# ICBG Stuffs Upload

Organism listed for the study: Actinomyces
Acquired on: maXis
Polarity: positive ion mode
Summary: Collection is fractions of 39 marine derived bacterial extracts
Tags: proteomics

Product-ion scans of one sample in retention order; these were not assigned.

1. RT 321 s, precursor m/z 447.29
Vs, over 70% at m/z 447.29.
S, 30 to 70% at m/z 216.92 250.92 286.19 298.89 332.85 341.25.
M, 10 to 30% at m/z 352.87 360.84 382.83.

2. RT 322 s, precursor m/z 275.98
Vs, over 70% at m/z 180.92 216.94 234.95.
S, 30 to 70% at m/z 103.90 134.94 176.94 194.90 198.94 236.95 248.94.

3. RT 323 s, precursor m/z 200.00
Vs, over 70% at m/z 174.97 176.98.
S, 30 to 70% at m/z 64.25 120.95 122.95 126.30 154.96 156.53 158.97 175.96.

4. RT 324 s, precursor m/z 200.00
Vs, over 70% at m/z 156.96 174.98.
S, 30 to 70% at m/z 120.95 122.95 138.96 140.96 158.97 160.97 176.98.
M, 10 to 30% at m/z 92.88.

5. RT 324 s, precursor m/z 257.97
Vs, over 70% at m/z 234.94.
S, 30 to 70% at m/z 162.92 164.98 166.92 187.59 192.92 218.92 235.94 238.69.
M, 10 to 30% at m/z 217.94.

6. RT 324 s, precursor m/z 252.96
Vs, over 70% at m/z 234.94.
S, 30 to 70% at m/z 138.97 176.89 180.92 204.42 216.94 235.95 252.95.
M, 10 to 30% at m/z 183.05 217.95.

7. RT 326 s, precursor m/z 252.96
Vs, over 70% at m/z 198.93.
S, 30 to 70% at m/z 82.92 168.87 194.91 216.93 229.09 234.95.
M, 10 to 30% at m/z 144.93 168.92 201.95.

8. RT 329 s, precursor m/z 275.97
Vs, over 70% at m/z 216.94 234.95.
S, 30 to 70% at m/z 45.52 117.07 121.17 131.58 134.94.
M, 10 to 30% at m/z 124.08 208.92 245.46.

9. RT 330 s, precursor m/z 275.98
Vs, over 70% at m/z 185.28 198.93 235.94.
S, 30 to 70% at m/z 160.92 164.97 214.02 216.95 218.94 219.94 234.96.

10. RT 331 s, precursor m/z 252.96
Vs, over 70% at m/z 234.95.
S, 30 to 70% at m/z 130.16 155.48 155.95 185.90 200.27 203.93 213.94 219.94 239.92.

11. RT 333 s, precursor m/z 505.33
Vs, over 70% at m/z 505.33.
S, 30 to 70% at m/z 94.33 236.40 329.90 333.31 362.28 374.16 387.23 410.85 427.81.

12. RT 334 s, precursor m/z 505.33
Vs, over 70% at m/z 505.33.
M, 10 to 30% at m/z 211.07 249.00 319.85 319.89 324.87 352.87 367.65 387.16 401.80.

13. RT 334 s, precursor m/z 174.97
Vs, over 70% at m/z 156.97.
S, 30 to 70% at m/z 85.71 116.98 118.93 124.97 134.98 138.95 142.99 152.95 174.98.

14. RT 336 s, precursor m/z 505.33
Vs, over 70% at m/z 505.35.
S, 30 to 70% at m/z 102.10 201.09 271.91 363.92 372.78 397.18 403.20 417.82 433.85.

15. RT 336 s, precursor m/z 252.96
Vs, over 70% at m/z 234.95.
S, 30 to 70% at m/z 198.92 199.92 201.95 224.94 235.01 240.92.
M, 10 to 30% at m/z 110.01 133.98 236.94.

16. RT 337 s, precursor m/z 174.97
Vs, over 70% at m/z 174.97.
S, 30 to 70% at m/z 107.46 110.39 120.92 120.95 120.97 133.98 134.17 138.95 156.97.

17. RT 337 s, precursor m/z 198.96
Vs, over 70% at m/z 138.95 158.97 176.98.
S, 30 to 70% at m/z 60.56 140.96 144.95 156.96 157.98 163.98 174.98.

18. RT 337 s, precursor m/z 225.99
Vs, over 70% at m/z 120.96.
S, 30 to 70% at m/z 108.08 125.86 138.96 155.46 156.97 166.96 174.98 180.00 184.99.

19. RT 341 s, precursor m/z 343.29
Vs, over 70% at m/z 240.23.
M, 10 to 30% at m/z 95.09 107.05 110.41 147.23 158.92 183.17 225.85 241.24 330.39.

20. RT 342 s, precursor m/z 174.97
Vs, over 70% at m/z 138.96.
S, 30 to 70% at m/z 120.96 124.98 133.99 142.98 155.64 156.96 157.96 170.97 174.97.

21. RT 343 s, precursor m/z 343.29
Vs, over 70% at m/z 240.23.
M, 10 to 30% at m/z 52.81 158.09 174.09 193.87 198.01 230.93 241.24 276.91 314.39.

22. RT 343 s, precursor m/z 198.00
Vs, over 70% at m/z 138.95 140.96 174.97.
S, 30 to 70% at m/z 85.63 120.95 134.94 148.96 151.11 156.96 158.97.

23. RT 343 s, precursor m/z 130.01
Vs, over 70% at m/z 116.94.
W, up to 10% at m/z 92.97.

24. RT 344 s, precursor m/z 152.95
Vs, over 70% at m/z 135.94 152.96.
S, 30 to 70% at m/z 90.57 118.93.
W, up to 10% at m/z 120.41.

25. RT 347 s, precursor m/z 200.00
Vs, over 70% at m/z 138.95 156.96.
S, 30 to 70% at m/z 120.95 145.54 158.97 168.97 175.01 175.98 176.98.
M, 10 to 30% at m/z 141.96.

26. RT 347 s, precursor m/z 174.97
Vs, over 70% at m/z 138.95 156.97 174.98.
S, 30 to 70% at m/z 125.00 173.47.
M, 10 to 30% at m/z 100.46 140.96 152.16 157.96 158.97.

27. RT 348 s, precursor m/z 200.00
Vs, over 70% at m/z 138.95 158.97.
S, 30 to 70% at m/z 65.13 121.94 122.95 123.96 134.94 140.95 175.00 184.97.

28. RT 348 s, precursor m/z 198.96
Vs, over 70% at m/z 138.95.
S, 30 to 70% at m/z 120.95 122.95 156.96 156.99 174.97 174.99 175.98 177.98 194.98.

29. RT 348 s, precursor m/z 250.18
Vs, over 70% at m/z 234.96.
S, 30 to 70% at m/z 82.80 153.95 155.93 158.94 163.01 174.93 187.01 199.90 216.93.

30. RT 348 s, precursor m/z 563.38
Vs, over 70% at m/z 563.37.
M, 10 to 30% at m/z 124.11 149.13 205.14 251.13 293.77 436.83 440.81 450.69 456.17.

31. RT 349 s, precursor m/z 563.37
Vs, over 70% at m/z 563.38.
S, 30 to 70% at m/z 412.38 477.26.
M, 10 to 30% at m/z 202.04 359.87 431.32 439.83 541.29 545.25 563.51.

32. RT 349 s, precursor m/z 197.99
Vs, over 70% at m/z 138.96 156.96 176.98.
S, 30 to 70% at m/z 49.29 51.60 107.48 116.94 135.45 140.96 174.97.

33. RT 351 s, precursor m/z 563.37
Vs, over 70% at m/z 563.39.
S, 30 to 70% at m/z 216.06 219.14 304.89 319.42 375.20 388.13 454.80 481.79.
M, 10 to 30% at m/z 500.78.

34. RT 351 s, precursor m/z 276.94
Vs, over 70% at m/z 234.95.
S, 30 to 70% at m/z 198.93 216.94 236.94.
M, 10 to 30% at m/z 116.94 120.08 134.94 180.92 206.90 219.91.

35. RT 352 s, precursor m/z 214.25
Vs, over 70% at m/z 214.26.
S, 30 to 70% at m/z 45.84 97.96 104.96 159.94 174.97 198.00.
M, 10 to 30% at m/z 152.96 168.92 178.93.

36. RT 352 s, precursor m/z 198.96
Vs, over 70% at m/z 138.95 140.96 156.97 158.97 174.97.
S, 30 to 70% at m/z 88.34 138.97 173.05 177.01 188.97.

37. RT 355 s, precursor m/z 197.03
Vs, over 70% at m/z 120.95 138.95 156.97.
S, 30 to 70% at m/z 76.06 106.99 110.18 144.42 145.55 167.00 174.98.

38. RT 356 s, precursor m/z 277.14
Vs, over 70% at m/z 120.08 212.92 234.95.
S, 30 to 70% at m/z 168.92 194.92 200.88 213.92 216.94 221.93 263.92.

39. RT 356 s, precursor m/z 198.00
Vs, over 70% at m/z 138.95 174.97.
S, 30 to 70% at m/z 95.74 140.96 156.96 176.98.
M, 10 to 30% at m/z 56.86 124.97 158.97 192.99.

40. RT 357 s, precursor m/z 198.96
Vs, over 70% at m/z 156.97 174.97.
S, 30 to 70% at m/z 59.09 77.74 111.86 138.95 140.96 156.97 176.98 192.99.

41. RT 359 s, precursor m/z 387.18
Vs, over 70% at m/z 105.07.
M, 10 to 30% at m/z 70.09 93.07 98.32 100.78 104.12 106.07 121.07 248.88 330.89.

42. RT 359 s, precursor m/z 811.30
Vs, over 70% at m/z 425.14.
S, 30 to 70% at m/z 426.14.
M, 10 to 30% at m/z 427.14.
W, up to 10% at m/z 180.98 217.34 355.69 358.55 409.18 428.13 696.68.

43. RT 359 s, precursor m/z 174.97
Vs, over 70% at m/z 174.98.
S, 30 to 70% at m/z 84.96 102.02 116.94 132.90 134.19 138.96 145.95 152.95 156.97.

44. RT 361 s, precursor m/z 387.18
Vs, over 70% at m/z 105.07.
M, 10 to 30% at m/z 103.05 106.08.
W, up to 10% at m/z 85.93 90.58 119.05 121.07 236.89 270.90 318.89.

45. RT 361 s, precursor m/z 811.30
Vs, over 70% at m/z 425.14.
S, 30 to 70% at m/z 426.14.
M, 10 to 30% at m/z 427.14.
W, up to 10% at m/z 64.46 129.70 281.86 346.37 379.06 425.70 428.15.

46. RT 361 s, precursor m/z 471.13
Vs, over 70% at m/z 125.00.
S, 30 to 70% at m/z 137.03 143.00 237.04 261.92 342.00 357.86 411.18 426.13 448.78.

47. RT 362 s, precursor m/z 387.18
Vs, over 70% at m/z 103.06 105.07.
S, 30 to 70% at m/z 93.07 106.07 248.94 266.25 271.92 281.89.
M, 10 to 30% at m/z 119.05 121.07.

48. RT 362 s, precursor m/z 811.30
Vs, over 70% at m/z 425.14.
S, 30 to 70% at m/z 426.14.
M, 10 to 30% at m/z 182.10 230.55 389.54 427.14 588.26 610.24 714.65 739.09.

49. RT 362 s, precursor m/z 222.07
Vs, over 70% at m/z 116.93.
S, 30 to 70% at m/z 119.09 134.94 177.97.
M, 10 to 30% at m/z 136.95 176.98.
W, up to 10% at m/z 53.52.

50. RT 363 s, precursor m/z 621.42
Vs, over 70% at m/z 409.16 621.42.
S, 30 to 70% at m/z 410.17 431.91.
M, 10 to 30% at m/z 174.78 263.16 409.32 456.98 478.84 621.54.

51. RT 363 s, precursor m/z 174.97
Vs, over 70% at m/z 156.96.
S, 30 to 70% at m/z 115.98 134.94 138.95.
M, 10 to 30% at m/z 50.69 97.96 104.01 150.97 157.96 174.98.

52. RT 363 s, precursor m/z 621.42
Vs, over 70% at m/z 621.42.
S, 30 to 70% at m/z 556.21.
M, 10 to 30% at m/z 291.71 378.52 409.15 409.20 509.81 516.77 586.80 602.80.

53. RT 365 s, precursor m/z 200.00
Vs, over 70% at m/z 116.93 156.96 158.98 174.98.
S, 30 to 70% at m/z 120.96 134.89 152.95 167.74 176.99 192.99.

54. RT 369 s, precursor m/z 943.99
Vs, over 70% at m/z 944.00.
S, 30 to 70% at m/z 363.19 428.88 668.75 686.64 693.07 695.66 699.70 761.65 765.64.

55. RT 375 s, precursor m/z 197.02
Vs, over 70% at m/z 140.96 174.98.
S, 30 to 70% at m/z 104.84 120.94 138.97 139.95 148.43 156.96 166.95 176.98.

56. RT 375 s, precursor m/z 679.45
Vs, over 70% at m/z 679.46.
S, 30 to 70% at m/z 180.07 397.23.
M, 10 to 30% at m/z 153.05 186.57 280.91 418.84 517.84 656.45 677.44.

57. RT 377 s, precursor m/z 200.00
Vs, over 70% at m/z 114.74 120.95 140.96 174.97 175.97 176.97 194.99.
S, 30 to 70% at m/z 113.15 157.97 165.96.

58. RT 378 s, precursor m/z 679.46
Vs, over 70% at m/z 679.46.
S, 30 to 70% at m/z 437.20 491.77 498.77 504.77 546.72 585.76 592.34 611.22 679.28.

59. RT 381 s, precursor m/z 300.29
Vs, over 70% at m/z 194.90.
S, 30 to 70% at m/z 113.09 160.05 187.92 196.17 212.91 221.92 230.93 233.90 239.06.

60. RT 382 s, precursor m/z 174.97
Vs, over 70% at m/z 174.97.
S, 30 to 70% at m/z 58.61 119.90 126.97 134.95 138.95 140.94 150.10 156.96 172.97.
